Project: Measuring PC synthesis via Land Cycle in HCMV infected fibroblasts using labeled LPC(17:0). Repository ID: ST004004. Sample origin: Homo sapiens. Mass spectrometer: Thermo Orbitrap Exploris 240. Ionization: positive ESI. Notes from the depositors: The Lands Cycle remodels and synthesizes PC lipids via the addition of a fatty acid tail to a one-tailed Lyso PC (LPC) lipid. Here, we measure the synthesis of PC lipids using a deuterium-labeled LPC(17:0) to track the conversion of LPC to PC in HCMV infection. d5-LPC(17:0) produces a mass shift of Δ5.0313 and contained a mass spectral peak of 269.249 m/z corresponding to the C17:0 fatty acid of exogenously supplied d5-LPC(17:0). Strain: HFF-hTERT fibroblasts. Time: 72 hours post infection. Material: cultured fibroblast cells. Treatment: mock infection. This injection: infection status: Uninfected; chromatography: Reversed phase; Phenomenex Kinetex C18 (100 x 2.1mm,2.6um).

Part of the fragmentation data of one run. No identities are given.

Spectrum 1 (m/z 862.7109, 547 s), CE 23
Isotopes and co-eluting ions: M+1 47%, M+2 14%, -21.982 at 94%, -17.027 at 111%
184.072  1, 202.066  1, 202.089  1, 207.999  1, 336.054  1, 582.777  1, 659.958  1, 775.522  1, 804.621  1, 862.711  100

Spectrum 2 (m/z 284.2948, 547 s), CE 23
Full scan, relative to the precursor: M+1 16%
284.295  100

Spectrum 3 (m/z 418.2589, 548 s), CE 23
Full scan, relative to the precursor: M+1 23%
50.657  85, 58.598  92, 58.825  91, 72.698  86, 75.864  86, 92.493  84, 101.528  84, 103.335  95, 252.727  95, 408.218  100

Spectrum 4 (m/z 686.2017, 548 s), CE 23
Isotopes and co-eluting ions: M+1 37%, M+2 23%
73.047  8, 109.875  6, 221.086  12, 225.043  11, 226.043  6, 239.095  16, 265.918  6, 295.103  6, 301.059  8, 341.018  8, 343.015  8, 355.070  33, 356.071  22, 357.068  36, 359.029  19, 360.029  13, 361.027  25, 429.089  52, 430.091  35, 431.087  100, 491.054  7, 686.203  14

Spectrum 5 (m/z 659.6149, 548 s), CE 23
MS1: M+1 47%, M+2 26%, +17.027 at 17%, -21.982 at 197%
235.912  1, 318.800  2, 506.930  1, 659.615  100

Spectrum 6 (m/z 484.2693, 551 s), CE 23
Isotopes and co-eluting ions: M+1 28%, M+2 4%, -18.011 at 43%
133.086  17, 142.181  8, 202.089  16, 272.935  7, 328.876  9, 337.403  8, 408.465  8, 439.281  8, 467.358  16, 484.275  100

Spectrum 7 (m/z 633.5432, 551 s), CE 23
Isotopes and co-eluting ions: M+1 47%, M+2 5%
633.542  100

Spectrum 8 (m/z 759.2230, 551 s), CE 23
149.045  3, 167.056  4, 184.073  100, 185.077  3, 221.085  5, 225.044  2, 239.096  5, 281.052  8, 282.052  2, 299.062  22, 300.062  9, 341.020  2, 355.070  10, 356.072  6, 359.029  7, 360.030  5, 415.037  6, 416.037  8, 429.088  9, 430.090  14, 503.108  7, 504.108  12

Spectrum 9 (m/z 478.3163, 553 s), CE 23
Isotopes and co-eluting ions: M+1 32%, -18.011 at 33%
53.031  81, 56.433  80, 74.754  89, 84.822  87, 120.227  90, 203.554  86, 233.103  100, 437.506  96

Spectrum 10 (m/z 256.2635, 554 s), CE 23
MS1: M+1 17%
256.263  100

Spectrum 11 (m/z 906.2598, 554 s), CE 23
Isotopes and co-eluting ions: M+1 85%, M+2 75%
149.045  7, 167.056  5, 184.073  12, 221.084  20, 225.043  11, 239.095  25, 281.051  11, 295.103  12, 299.062  27, 313.115  4, 341.017  10, 355.070  93, 359.028  32, 373.079  3, 415.036  11, 429.089  100, 430.091  4, 489.056  5, 503.106  8, 778.613  4, 837.683  7, 838.681  4

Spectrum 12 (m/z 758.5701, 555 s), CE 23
149.045  6, 167.056  5, 184.073  100, 221.085  10, 225.043  5, 239.095  13, 281.052  17, 295.104  6, 299.062  58, 300.062  11, 341.018  7, 355.070  26, 356.072  6, 359.028  19, 360.029  4, 415.036  24, 416.039  5, 429.088  34, 430.089  10, 503.107  28, 504.107  9, 758.567  22

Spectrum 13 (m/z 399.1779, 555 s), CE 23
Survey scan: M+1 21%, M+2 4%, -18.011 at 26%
116.107  1, 127.112  1, 134.117  2, 371.790  1, 380.352  1, 381.357  1, 399.178  100

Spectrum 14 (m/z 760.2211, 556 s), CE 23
184.073  100, 299.062  5, 301.059  2, 359.029  2, 431.087  2, 505.104  3

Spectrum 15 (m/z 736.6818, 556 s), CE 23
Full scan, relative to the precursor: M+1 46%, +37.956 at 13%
102.128  100, 146.081  26, 184.074  93, 185.077  25, 248.035  23, 251.305  22, 443.468  22, 454.716  25

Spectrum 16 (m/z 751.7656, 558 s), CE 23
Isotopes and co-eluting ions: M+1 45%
88.112  95, 92.920  33, 113.847  30, 128.856  31, 352.942  35, 362.277  37, 447.744  35, 543.750  39, 570.910  33, 632.634  100

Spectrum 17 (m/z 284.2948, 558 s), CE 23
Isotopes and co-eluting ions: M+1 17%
284.295  100

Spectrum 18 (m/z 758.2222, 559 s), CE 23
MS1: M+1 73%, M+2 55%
86.097  3, 149.045  5, 167.055  5, 184.073  100, 221.085  9, 225.043  5, 239.095  13, 281.051  23, 295.104  6, 299.062  60, 341.018  7, 355.070  21, 359.028  17, 373.082  2, 415.036  24, 429.089  38, 475.002  2, 503.107  34, 672.627  14, 673.631  9, 698.623  6, 758.218  2

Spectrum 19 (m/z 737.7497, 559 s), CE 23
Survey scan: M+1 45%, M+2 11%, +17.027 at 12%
132.053  79, 150.101  79, 264.268  98, 370.317  82, 459.500  88, 479.456  100, 514.236  86

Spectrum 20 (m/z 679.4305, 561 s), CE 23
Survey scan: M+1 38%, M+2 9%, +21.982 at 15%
264.269  9, 265.272  9, 266.275  3, 511.242  100, 567.305  40, 623.369  7

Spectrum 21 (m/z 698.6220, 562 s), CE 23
102.128  100, 239.094  34, 295.103  32

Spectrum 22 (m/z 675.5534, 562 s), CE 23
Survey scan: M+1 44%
264.268  4, 675.553  100

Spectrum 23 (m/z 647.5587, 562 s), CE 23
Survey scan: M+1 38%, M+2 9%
647.559  100

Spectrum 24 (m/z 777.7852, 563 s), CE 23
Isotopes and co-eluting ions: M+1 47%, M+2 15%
98.090  10, 102.128  100, 184.073  38, 197.003  10, 313.278  11, 363.288  18, 364.237  11, 391.214  47, 426.226  11, 498.178  11, 521.417  11, 647.559  46, 658.647  25, 731.509  100, 732.513  21

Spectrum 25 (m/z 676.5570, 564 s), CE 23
97.920  1, 177.126  1, 192.816  1, 252.269  1, 264.269  20, 282.280  2, 309.976  1, 341.306  1, 614.623  1, 628.637  1, 640.640  3, 658.649  7, 676.557  100

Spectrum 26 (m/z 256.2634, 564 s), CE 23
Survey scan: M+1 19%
256.186  1, 256.263  100

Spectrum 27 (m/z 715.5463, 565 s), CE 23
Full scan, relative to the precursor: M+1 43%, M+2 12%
90.977  4, 329.243  3, 363.287  3, 429.277  2, 647.558  100, 648.562  2, 715.546  22

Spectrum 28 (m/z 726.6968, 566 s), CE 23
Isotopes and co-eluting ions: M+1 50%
102.128  41, 103.132  20, 106.989  15, 108.963  14, 184.073  100, 202.089  23, 267.268  31, 268.272  19, 330.246  15, 711.536  18

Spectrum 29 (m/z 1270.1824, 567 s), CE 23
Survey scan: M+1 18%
202.089  78, 293.133  40, 314.189  37, 402.101  46, 607.570  48, 608.569  95, 609.571  70, 610.580  62, 647.562  100

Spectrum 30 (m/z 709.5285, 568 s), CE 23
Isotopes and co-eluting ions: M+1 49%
82.945  5, 111.968  3, 202.089  5, 220.157  3, 323.226  20, 341.236  24, 341.304  3, 397.262  8, 402.954  3, 427.955  3, 462.970  3, 607.498  5, 663.523  100, 664.523  4, 709.528  13
